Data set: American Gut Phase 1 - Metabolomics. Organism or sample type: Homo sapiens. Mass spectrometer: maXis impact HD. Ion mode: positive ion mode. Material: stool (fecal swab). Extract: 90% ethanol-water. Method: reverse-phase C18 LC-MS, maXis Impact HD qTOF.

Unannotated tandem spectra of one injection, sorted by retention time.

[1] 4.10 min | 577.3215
mz,intensity
577.3193,100
89.0606,39
124.0818,33
177.1125,32
133.0876,22
199.1280,21
102.0686,19
166.0918,19
221.1410,19
155.0994,14
87.0431,13
151.1118,13
144.0798,11
131.0700,11
210.1080,11
115.0738,10
187.0970,10
212.1375,9
270.0956,8
221.1200,8
234.7880,8
244.1480,8
523.2693,8
372.2324,8
438.2214,8
189.0415,8
260.1561,7
353.2209,7

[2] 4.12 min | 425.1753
mz,intensity
305.1392,100
408.2942,96
351.2319,89
370.2489,89
342.2439,80
406.2620,72
117.0934,60
365.1555,60
165.1306,55
407.2797,55
209.1422,51
283.1461,51
353.2518,49
287.1460,47
388.2623,47
169.1039,45
352.1853,45
256.1289,43
323.2409,43
369.2452,43
199.0860,41
270.0598,41
181.1210,40
287.0018,40
89.0615,37
158.9921,37
215.1234,37
271.0403,37

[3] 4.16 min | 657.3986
mz,intensity
427.2451,100
253.1414,25
428.2475,19
229.1431,13
133.0876,8
654.3737,4
636.3650,4
429.2408,4
317.1982,3
89.0632,3
273.1753,3
134.0405,3
209.1350,3

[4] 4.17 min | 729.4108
mz,intensity
499.2571,100
269.1067,31
500.2629,30
287.1181,28
305.1292,23
251.0969,10
501.2638,7
306.1275,3

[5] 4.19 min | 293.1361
mz,intensity
293.1392,100
275.1267,17
133.0794,15
173.0902,13
167.0779,12
169.1282,12
233.1131,12
234.1182,11
141.0178,10
260.1305,10
271.1388,10
235.1405,10
291.1229,9
185.1312,8
229.2320,8
121.0993,7
279.9150,7
227.9653,7
254.0134,6
282.0841,6
253.1399,6
189.1325,5

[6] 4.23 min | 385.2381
mz,intensity
367.2301,100
339.2300,68
385.2365,68
349.2200,61
321.2192,45
147.1185,41
197.1318,38
368.2376,32
357.2385,30
157.1026,24
207.1181,21
185.1319,20
273.1660,20
161.0965,19
259.1319,18
331.2011,18
241.1252,17
303.2155,16
227.1418,16
251.1744,16
159.1162,15
269.1960,15
263.1831,15
121.0640,14
225.1357,14
247.1533,14
173.1002,13
198.1392,13

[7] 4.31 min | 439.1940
mz,intensity
439.1924,100
379.1762,21
312.1104,12
437.1808,11
135.1228,8
208.0598,8
89.0636,7
319.1511,7
380.1687,7
209.0614,6
437.2137,6
199.1337,5
377.1674,5
159.1170,5
261.1549,5
352.1645,5
246.7492,5
241.1837,4
131.0887,4
217.1971,4
386.8193,4
218.0324,4
181.1250,4
248.1658,4
255.1426,4
297.1608,4
254.1183,4
262.1363,4

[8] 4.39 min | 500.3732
mz,intensity
175.1332,100
441.3172,70
483.3526,65
117.0933,55
497.2029,48
309.2319,38
233.1746,37
484.3500,36
155.1020,35
498.2170,31
186.1111,29
102.0682,26
293.1158,25
442.3139,25
88.0874,24
184.1362,24
498.2818,24
149.0946,23
132.0894,22
480.1377,22
381.2289,21
295.8627,21
498.7801,21
173.0945,20
430.3080,20
116.0702,19
134.0882,19
439.1825,19

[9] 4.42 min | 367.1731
mz,intensity
367.1692,100
307.1496,21
147.1225,14
175.1532,11
225.1419,11
347.1578,10
247.1305,9
305.1358,8
243.1683,8
365.1226,8
165.1274,7
223.0927,7
111.0791,7
172.9543,7
342.9463,7
162.1014,7
230.1102,7
225.1693,6
308.1420,6
365.1709,6
199.0439,6
270.1241,6
255.1979,6
308.1616,6
312.1569,6
349.2745,6
123.1219,6
185.0119,6

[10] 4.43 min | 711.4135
mz,intensity
711.4162,100
429.1144,8
385.0943,8
692.1677,7
374.2104,6
500.3726,6
648.2295,6
217.1031,6
378.7351,6
709.4279,6
706.6999,6
709.1591,6
660.7640,6
705.4248,6
278.1413,5
284.1493,5
440.2854,5
134.0859,5
320.1013,5
133.0887,5
93.0551,5
220.0239,5
228.9788,5
471.2402,5
509.2654,5
588.9979,5
645.2560,5
205.1613,5

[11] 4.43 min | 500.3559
mz,intensity
500.3602,100
131.0711,13
441.3119,12
233.1776,10
133.0839,10
117.0698,8
89.0609,8
403.7126,8
213.1338,8
113.0619,7
497.2007,7
177.1117,6
239.2906,6
130.0723,6
139.0757,6
470.4652,5
143.1069,5
246.1633,5
498.1953,5
133.1013,5
317.1118,5
129.0695,5
385.1428,5
422.1125,5
111.9264,5
246.2113,5
191.1047,4
194.0007,4

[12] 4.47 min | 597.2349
mz,intensity
597.2350,100
89.0601,13
133.0872,12
281.1856,8
595.2090,8
535.2546,7
257.8146,6
278.1620,6
219.1217,6
509.2350,6
146.0907,5
568.8671,5
109.1038,5
179.0831,5
181.0564,5
595.3570,5
147.1154,5
102.0697,5
268.1106,5
289.1654,5
523.2722,5
147.0768,5
461.1522,5
538.8112,5
519.3903,4
80.0558,4
233.0280,4
274.1797,4
